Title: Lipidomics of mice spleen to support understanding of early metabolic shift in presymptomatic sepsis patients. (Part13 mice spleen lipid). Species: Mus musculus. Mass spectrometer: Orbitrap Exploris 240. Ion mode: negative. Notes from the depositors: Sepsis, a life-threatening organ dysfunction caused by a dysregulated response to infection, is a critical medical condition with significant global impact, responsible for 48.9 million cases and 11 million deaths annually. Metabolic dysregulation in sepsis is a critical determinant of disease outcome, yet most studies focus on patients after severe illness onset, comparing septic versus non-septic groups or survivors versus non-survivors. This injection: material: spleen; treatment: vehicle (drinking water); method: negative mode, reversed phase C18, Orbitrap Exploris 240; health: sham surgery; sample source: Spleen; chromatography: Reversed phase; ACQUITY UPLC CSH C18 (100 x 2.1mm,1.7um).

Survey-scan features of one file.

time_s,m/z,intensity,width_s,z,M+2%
856,239.949,1.1e5,11,-,-
856,595.100,1.1e5,9,-,-
856,1310.188,6.9e5,26,-,-
856,1307.186,6.9e5,26,-,-
856,685.543,6.4e5,3,1,-
856,1355.190,5.9e5,14,1,47
856,757.505,3.9e5,3,1,-
856,766.401,3.7e5,3,1,62
856,756.372,3.6e5,3,1,88
856,893.155,2.9e5,7,-,-
856,1365.208,2.5e5,6,-,-
856,684.547,2.0e5,3,-,-
856,1313.196,1.9e5,14,-,-
856,1223.131,1.7e5,15,-,-
856,1180.175,1.6e5,8,-,-
856,299.002,1.6e5,12,-,-
856,803.105,1.4e5,7,1,60
856,256.955,1.3e5,12,-,-
856,753.530,1.3e5,3,-,-
856,225.897,1.3e5,8,-,-
856,760.367,1.1e5,3,-,-
856,1444.249,1.0e5,4,1,106
857,965.195,7.1e5,9,-,-
857,967.194,5.4e5,5,-,-
857,1363.209,5.1e5,11,-,-
857,1353.192,3.9e5,11,-,-
857,1144.207,1.8e5,4,1,62
857,1416.149,1.6e5,3,1,-
857,1428.114,1.6e5,7,1,-
857,1143.206,1.4e5,3,-,-
858,1265.228,3.6e5,13,-,-
858,894.156,2.9e5,7,1,51
858,875.144,2.2e5,5,1,79
858,969.193,2.1e5,5,-,-
858,938.685,1.8e5,5,1,25
858,210.950,1.8e5,13,-,-
858,1327.199,1.2e5,9,-,-
858,1257.287,7.8e5,4,1,-
858,1276.214,4.3e5,3,1,-
858,1329.192,1.2e5,4,1,-
858,1185.327,1.0e5,3,-,-
859,1266.173,4.6e5,3,1,-
859,1258.151,2.9e5,4,1,79
859,1256.149,1.3e5,4,1,-
859,743.604,9.9e4,4,-,-
861,1308.275,1.0e5,6,1,58
862,1343.160,1.8e5,9,1,-
862,205.840,1.5e5,11,-,-
862,207.837,1.4e5,10,-,-
862,781.507,6.1e5,4,1,37
862,1421.177,3.9e5,7,1,-
862,1425.173,3.6e5,7,-,-
862,791.537,3.2e5,4,1,-
862,762.580,1.9e5,4,1,-
862,914.688,1.2e5,4,1,-
862,1377.255,1.0e5,7,-,-
863,771.479,6.2e5,4,1,80
863,806.595,3.7e5,4,1,18
863,1345.161,3.0e5,10,1,67
863,646.611,1.8e5,3,1,-
863,1414.151,1.6e5,5,1,-
863,1330.212,1.6e5,3,1,-
863,718.616,1.5e5,4,1,-
863,1305.227,1.5e5,4,-,-
863,341.049,1.3e5,7,-,-
863,221.843,1.3e5,11,-,-
863,859.524,1.0e5,3,-,-
864,1370.160,2.9e5,33,1,80
864,1397.236,2.6e5,7,1,-
864,261.892,1.6e5,11,-,-
864,504.135,1.1e5,5,-,-
864,263.889,1.1e5,10,-,-
864,502.138,1.1e5,7,-,-
864,1413.152,9.9e4,6,-,-
864,1423.176,5.7e5,8,1,-
864,734.591,5.4e5,3,1,-
864,873.676,5.1e5,3,1,18
864,992.661,2.7e5,4,1,-
864,679.582,2.3e5,3,1,-
864,219.845,1.9e5,12,-,-
864,493.242,1.7e5,12,1,-
864,1427.173,1.2e5,6,-,-
864,1366.191,1.2e5,5,-,-
864,745.464,1.2e5,3,-,-
864,1454.256,1.1e5,6,-,-
864,755.492,1.1e5,3,-,-
864,1060.649,9.9e4,3,-,-
865,914.641,1.3e5,3,-,-
865,1306.217,1.2e5,7,-,-
865,1301.244,2.4e5,5,1,-
865,1225.225,2.3e5,5,1,61
865,861.705,1.5e5,6,1,-
866,1308.186,8.1e5,20,1,-
866,1097.201,5.7e5,5,1,109
866,1187.251,5.4e5,4,1,-
866,1085.129,2.1e5,7,-,-
866,1193.236,1.8e5,4,-,-
866,1223.228,1.5e5,5,1,-
866,436.877,1.0e5,44,-,-
866,1499.213,9.8e4,5,-,-
